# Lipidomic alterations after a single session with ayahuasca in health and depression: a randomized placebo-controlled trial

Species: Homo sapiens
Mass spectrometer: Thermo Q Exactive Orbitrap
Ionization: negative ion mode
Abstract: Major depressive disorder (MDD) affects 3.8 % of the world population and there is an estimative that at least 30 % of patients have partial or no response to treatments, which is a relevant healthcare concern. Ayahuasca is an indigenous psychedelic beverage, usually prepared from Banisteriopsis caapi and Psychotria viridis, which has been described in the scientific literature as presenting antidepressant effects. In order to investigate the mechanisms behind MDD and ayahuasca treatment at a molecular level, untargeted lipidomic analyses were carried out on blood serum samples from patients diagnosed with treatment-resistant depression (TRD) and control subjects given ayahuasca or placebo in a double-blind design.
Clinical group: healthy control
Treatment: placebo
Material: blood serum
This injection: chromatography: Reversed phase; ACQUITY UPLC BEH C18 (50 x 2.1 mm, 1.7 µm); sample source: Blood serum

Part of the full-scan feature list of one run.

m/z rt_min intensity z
539.3249 8.78 8.2e5 -
405.2860 8.79 9.5e6 -
885.5503 8.79 6.0e6 1
452.2951 8.79 5.5e6 -
543.2847 8.79 3.2e6 1
690.5604 8.79 1.4e6 1
479.3224 8.79 1.3e6 -
496.3126 8.79 9.3e5 -
603.2509 8.79 8.9e5 1
465.2630 8.79 7.5e5 -
469.3113 8.79 7.5e5 -
465.2797 8.80 2.0e6 -
453.2881 8.80 1.4e6 -
517.2656 8.80 9.0e5 1
585.3311 8.81 5.9e5 -
861.5501 8.84 1.1e6 1
483.2635 8.84 9.7e5 -
465.3352 8.85 1.4e6 -
407.2825 8.85 6.7e5 -
509.3528 8.85 5.8e5 -
507.4777 8.95 6.6e5 1
617.3230 8.98 2.1e6 1
853.5894 8.98 8.5e5 -
465.3418 8.99 2.1e6 1
141.0169 9.01 4.6e7 -
556.3043 9.01 1.0e6 -
887.5649 9.01 6.6e5 1
564.3439 9.03 1.2e6 1
582.3768 9.11 6.3e5 -
864.5759 9.28 1.1e6 1
615.3240 9.44 1.1e7 1
555.3028 9.44 2.7e6 -
669.2961 9.44 1.9e6 1
601.3085 9.44 1.0e6 -
775.6126 9.44 9.0e5 1
853.5896 9.44 7.5e5 1
169.9287 9.76 6.1e5 -
167.9317 9.90 1.6e6 -
583.3809 9.97 1.3e6 1
667.5996 10.00 3.5e6 1
670.5743 10.00 1.5e6 1
643.5548 10.00 1.0e6 1
582.3775 10.02 3.3e6 -
840.5762 10.05 1.9e6 1
549.5251 10.07 6.1e5 -
585.3296 10.10 9.4e5 1
618.2986 10.13 5.4e6 1
669.2959 10.13 1.9e6 1
509.3548 10.13 1.5e6 -
639.2646 10.13 1.2e6 1
377.0580 10.13 9.6e5 1
801.2638 10.13 8.3e5 -
765.2870 10.13 7.8e5 1
317.0368 10.14 1.8e6 -
507.3541 10.17 2.1e7 1
802.2646 10.17 6.2e5 -
510.3287 10.18 2.0e6 1
483.3098 10.21 1.5e6 1
167.9316 10.23 8.4e5 -
367.3580 10.24 7.9e5 1
353.0136 10.35 7.1e5 -
310.9021 10.38 2.2e6 -
390.9140 10.38 8.0e5 -
292.9460 10.38 7.9e5 -
228.0403 10.38 7.0e5 -
453.2883 10.38 6.5e5 -
997.8292 10.39 1.3e6 1
172.9578 10.40 8.1e6 -
232.9246 10.40 6.3e6 -
452.2949 10.40 2.5e6 -
687.3095 10.40 7.4e5 -
547.3121 10.40 6.7e5 -
965.8508 10.41 2.4e6 1
591.5723 10.41 1.4e6 1
941.8061 10.41 1.2e6 1
969.8277 10.41 8.2e5 -
968.8240 10.41 6.7e5 -
143.0210 10.41 6.0e5 -
173.9574 10.44 9.1e5 -
292.8915 10.45 2.5e6 -
254.9610 10.45 1.7e6 -
374.8944 10.45 1.6e6 -
234.9215 10.45 9.0e5 -
210.9317 10.45 8.8e5 -
330.8926 10.45 8.0e5 -
741.2968 10.45 8.0e5 1
675.2912 10.45 7.0e5 1
254.9486 10.46 1.8e6 -
525.3297 10.46 1.3e6 -
284.9905 10.46 1.2e6 -
370.8687 10.46 6.9e5 -
141.0169 10.47 6.5e7 -
434.8613 10.47 8.8e5 -
286.9120 10.48 1.4e6 -
232.9789 10.48 1.0e6 -
561.2874 10.48 6.1e5 -
657.3711 10.50 1.8e6 -
414.8867 10.50 1.1e6 -
418.9131 10.50 7.1e5 -
537.3468 10.51 1.3e8 1
441.2630 10.51 1.8e7 1
540.3214 10.51 1.8e7 1
513.3022 10.51 1.2e7 1
523.3311 10.51 9.3e6 1
154.9473 10.51 5.3e6 -
591.3181 10.51 2.7e6 1
390.3125 10.51 1.5e6 -
593.2769 10.51 1.4e6 -
520.2816 10.51 1.0e6 -
597.3495 10.51 1.0e6 -
615.2701 10.51 1.0e6 -
633.3268 10.51 8.9e5 1
543.2299 10.51 7.9e5 1
382.0125 10.51 7.7e5 -
394.9805 10.51 6.3e5 -
238.9895 10.51 6.1e5 -
374.9921 10.52 4.9e6 -
477.3255 10.52 4.0e6 1
208.9346 10.52 2.0e6 -
519.2401 10.52 1.4e6 1
470.2797 10.52 1.1e6 -
660.3463 10.52 9.3e5 1
673.3483 10.52 8.5e5 -
288.9091 10.52 6.9e5 -
352.9290 10.53 2.4e6 -
314.9278 10.53 2.4e6 -
412.8953 10.53 8.8e5 -
658.3734 10.53 8.3e5 1
868.6076 10.54 8.5e5 1
381.3737 10.54 6.9e5 -
603.2513 10.54 5.9e5 -
366.9933 10.55 8.4e5 -
127.0013 10.57 3.0e6 -
521.2371 10.57 7.1e5 -
141.0169 10.58 7.0e7 -
476.9840 10.58 6.2e5 -
236.9922 10.59 3.0e6 1
444.2624 10.59 2.1e6 -
202.9874 10.60 4.7e6 1
456.9953 10.60 2.1e6 1
336.9096 10.60 8.8e5 -
187.0098 10.60 7.0e5 -
451.4520 10.60 6.8e5 -
519.2790 10.62 2.9e6 -
664.3211 10.62 1.8e6 -
566.3801 10.62 1.1e6 -
352.9485 10.62 6.0e5 -
741.3353 10.64 1.4e6 -
434.9320 10.64 9.4e5 -
358.9459 10.64 6.8e5 -
690.3379 10.65 3.4e6 -
274.9717 10.65 1.4e6 -
396.9307 10.65 1.2e6 -
692.3377 10.65 1.0e6 1
233.9242 10.65 9.7e5 -
627.3422 10.66 3.2e6 1
605.4796 10.66 2.8e6 1
215.0050 10.66 2.6e6 -
270.9261 10.66 1.1e6 -
239.0595 10.66 7.5e5 -
581.4345 10.66 6.4e5 -
611.3651 10.66 6.0e5 -
665.3169 10.67 2.1e6 -
465.4674 10.67 7.6e5 -
318.9954 10.68 9.1e5 -
218.9992 10.68 7.3e5 -
687.3637 10.69 8.9e6 1
663.3195 10.69 3.7e6 -
141.0169 10.71 6.8e7 -
299.0807 10.71 2.0e6 -
691.3391 10.71 2.0e6 -
747.3310 10.71 1.5e6 1
633.6190 10.71 1.4e6 1
629.3406 10.71 1.2e6 -
400.9985 10.71 9.3e5 -
666.3181 10.71 7.9e5 1
723.2857 10.71 7.5e5 1
742.3372 10.71 7.4e5 1
565.3781 10.73 2.3e6 -
300.0094 10.73 1.3e6 -
395.3893 10.73 9.7e5 -
837.3261 10.74 6.1e5 -
551.3627 10.74 5.9e5 -
677.5357 10.77 8.8e5 1
818.5919 10.78 1.1e6 1
137.0275 10.78 8.6e5 -
299.0061 10.79 1.4e7 -
250.9815 10.81 6.9e5 -
375.9957 10.82 6.4e5 -
493.4992 10.85 7.9e5 1
387.0260 10.86 1.2e6 -
627.5210 10.86 6.3e5 -
409.4050 10.87 7.1e5 1
653.5359 10.87 6.3e5 1
679.5519 10.88 1.1e6 1
223.0200 10.89 3.6e6 -
463.0124 10.89 2.1e6 -
675.6661 10.89 1.4e6 1
507.5140 10.90 8.5e5 -
538.9984 10.92 8.6e5 -
216.9919 10.92 6.2e5 -
381.0091 10.93 5.5e6 -
305.0231 10.93 2.7e6 1
609.3861 10.94 1.0e6 -
379.2523 10.97 8.2e5 -
655.5517 10.99 8.1e5 1
949.8545 10.99 5.9e5 1
651.6048 11.00 1.4e6 1
219.0069 11.00 1.1e6 -
423.4208 11.00 8.1e5 1
627.5600 11.00 7.3e5 -
654.5798 11.00 6.9e5 1
706.6358 11.01 1.1e6 -
682.5913 11.01 6.7e5 -
683.5929 11.02 1.2e6 1
746.5138 11.02 7.6e5 1
717.7132 11.04 1.1e6 1
709.6100 11.04 5.9e5 -
535.5457 11.10 9.1e5 -
549.5614 11.11 9.5e5 1
749.5523 11.11 7.6e5 1
389.2732 11.12 1.8e6 1
773.5974 11.12 8.5e5 1
913.5564 11.12 7.2e5 1
907.5620 11.13 1.3e6 1
137.0274 11.13 9.5e5 -
857.5662 11.14 2.6e6 1
936.5948 11.14 7.3e5 -
831.5449 11.15 3.2e6 1
759.7595 11.15 9.0e5 1
1039.5283 11.15 7.3e5 1
830.5482 11.17 3.4e6 -
793.5666 11.17 2.0e6 1
875.5729 11.18 6.0e5 -
853.5904 11.20 1.3e7 1
829.5464 11.20 5.9e6 -
856.5616 11.20 3.8e6 -
935.5935 11.20 9.6e5 -
833.5446 11.20 7.3e5 -
763.5989 11.20 6.8e5 -
979.5599 11.21 7.3e5 -
876.5757 11.21 6.0e5 -
577.5927 11.23 1.0e6 1
591.6083 11.25 1.0e6 1
801.8064 11.25 8.4e5 1
985.5971 11.27 1.2e6 -
858.6176 11.27 7.6e5 1
198.0522 11.27 7.6e5 -
722.5134 11.30 1.0e6 1
895.6375 11.30 8.8e5 1
545.0152 11.30 8.5e5 -
775.6129 11.32 8.6e7 1
751.5686 11.32 1.4e7 1
925.6301 11.32 5.9e6 1
829.5846 11.32 3.2e6 1
901.5855 11.32 3.2e6 1
928.5993 11.32 2.9e6 1
761.5976 11.32 2.4e6 1
803.6444 11.32 2.3e6 1
715.5853 11.32 2.1e6 1
865.6066 11.32 1.4e6 1
986.5987 11.32 1.1e6 -
979.6034 11.32 1.0e6 1
748.5289 11.32 7.9e5 1
619.6396 11.32 7.7e5 1
778.5873 11.33 2.3e7 1
857.6139 11.33 1.2e6 -
841.5902 11.33 9.6e5 1
806.6168 11.33 6.1e5 -
197.0486 11.34 1.3e7 -
633.6555 11.34 8.7e5 -
799.5533 11.34 6.8e5 1
805.6483 11.37 5.9e5 -
198.0480 11.38 7.1e5 -
699.6147 11.46 6.3e5 -
137.0274 11.53 8.4e5 -
703.7335 11.53 6.4e5 1
137.0275 11.65 7.7e5 -
421.2993 11.72 1.3e6 -
520.2812 11.75 9.1e5 -
259.1551 11.81 6.8e5 -
113.0608 11.81 6.2e5 -
684.5975 11.82 6.6e5 -
299.2591 11.89 3.4e6 -
129.0557 11.90 1.3e6 -
331.1761 11.90 6.3e5 -
241.1082 11.91 1.0e6 -
465.4309 11.91 6.5e5 -
297.2434 11.93 2.4e6 1
365.2670 11.93 2.2e6 -
293.1759 11.93 1.9e6 -
213.1496 11.93 1.8e6 -
401.2181 11.93 6.7e5 -
185.1183 11.93 6.2e5 -
269.2123 11.96 9.6e5 -
373.1867 11.96 8.3e5 -
357.1918 11.96 6.6e5 -
311.2954 11.96 6.2e5 -
255.1967 11.97 1.9e6 -
313.1649 11.97 1.2e6 -
155.0713 11.97 8.9e5 -
301.1656 11.99 5.9e5 -
686.5690 12.00 1.6e6 1
317.1604 12.00 9.3e5 -
423.3843 12.00 8.6e5 -
660.5533 12.00 6.6e5 -
427.2334 12.00 6.1e5 -
415.2337 12.01 7.1e5 -
411.3480 12.01 6.0e5 -
255.2329 12.02 1.8e7 1
243.1237 12.02 8.6e5 -
333.1555 12.02 6.2e5 -
283.2642 12.03 2.3e7 1
227.2016 12.03 3.5e6 1
241.2172 12.03 3.0e6 -
269.2487 12.03 1.9e6 -
339.2902 12.03 1.3e6 1
417.2122 12.03 1.2e6 -
257.1395 12.03 8.5e5 -
369.3009 12.03 8.2e5 -
271.2280 12.06 7.2e5 -
445.2440 12.06 5.8e5 -
327.2539 12.07 7.1e5 -
281.2486 12.08 1.2e6 -
215.0925 12.08 1.1e6 -
375.2025 12.08 6.2e5 -
393.2677 12.10 9.5e5 -
199.1703 12.12 2.4e6 -
337.2360 12.12 1.8e6 -
185.1546 12.12 1.0e6 -
271.1188 12.12 7.9e5 -
387.2026 12.13 7.4e5 -
345.1555 12.13 7.0e5 -
431.2284 12.15 6.7e5 -
359.1712 12.18 7.5e5 -
201.0768 12.18 6.2e5 -
341.1959 12.19 6.7e5 -
285.2072 12.20 7.1e5 -
248.0800 12.20 6.9e5 -
299.1863 12.20 6.2e5 -
201.1132 12.21 8.9e5 -
331.1398 12.21 7.7e5 -
297.2798 12.21 7.6e5 -
171.1026 12.24 1.6e6 -
300.2625 12.24 7.6e5 -
141.0169 12.25 3.6e7 -
315.1449 12.25 8.3e5 -
405.2676 12.25 7.0e5 -
185.0277 12.26 2.0e6 -
213.1860 12.26 1.4e6 -
381.3373 12.26 1.1e6 -
311.1686 12.27 1.6e7 -
329.1605 12.27 8.0e5 -
325.1841 12.28 1.6e7 -
298.1564 12.28 1.2e6 -
273.1344 12.28 9.8e5 -
299.1496 12.28 8.7e5 -
217.1080 12.28 7.6e5 -
312.1720 12.32 3.2e6 1
265.1480 12.32 2.6e6 -
207.0121 12.33 2.0e6 1
185.0818 12.33 7.7e5 -
243.1600 12.33 6.3e5 -
126.9872 12.33 6.1e5 -
297.1529 12.36 6.6e6 -
199.0976 12.36 7.9e5 -
339.1997 12.38 8.5e6 1
327.1802 12.38 1.0e6 -
393.1711 12.39 1.4e6 -
379.1549 12.39 6.9e5 -
144.0454 12.39 6.5e5 -
325.3111 12.39 6.4e5 -
326.1876 12.43 3.2e6 1
537.3467 12.44 1.9e7 1
775.6130 12.44 9.3e6 1
540.3214 12.44 3.2e6 -
513.3021 12.44 2.1e6 -
427.2338 12.44 1.8e6 -
659.5501 12.44 1.6e6 -
643.5550 12.44 1.0e6 -
242.1762 12.44 7.0e5 -
509.3524 12.44 6.6e5 -
417.3224 12.44 6.1e5 -
257.1031 12.45 6.0e5 -
279.0392 12.52 1.0e6 -
407.1867 12.54 1.4e6 -
259.1187 12.56 7.1e5 -
421.2026 12.58 7.3e5 -
241.1445 12.61 7.2e5 -
124.9913 12.62 1.2e7 -
365.0315 12.62 7.7e5 -
156.9809 12.63 6.4e5 -
100.9336 12.67 1.6e6 -
158.9754 12.68 9.7e6 -
139.0070 12.68 1.4e6 -
112.9856 12.69 5.5e6 -
239.0960 12.73 1.1e6 -
159.9755 12.74 1.1e6 -
143.0712 12.75 8.2e5 -
115.9207 12.78 6.0e6 -
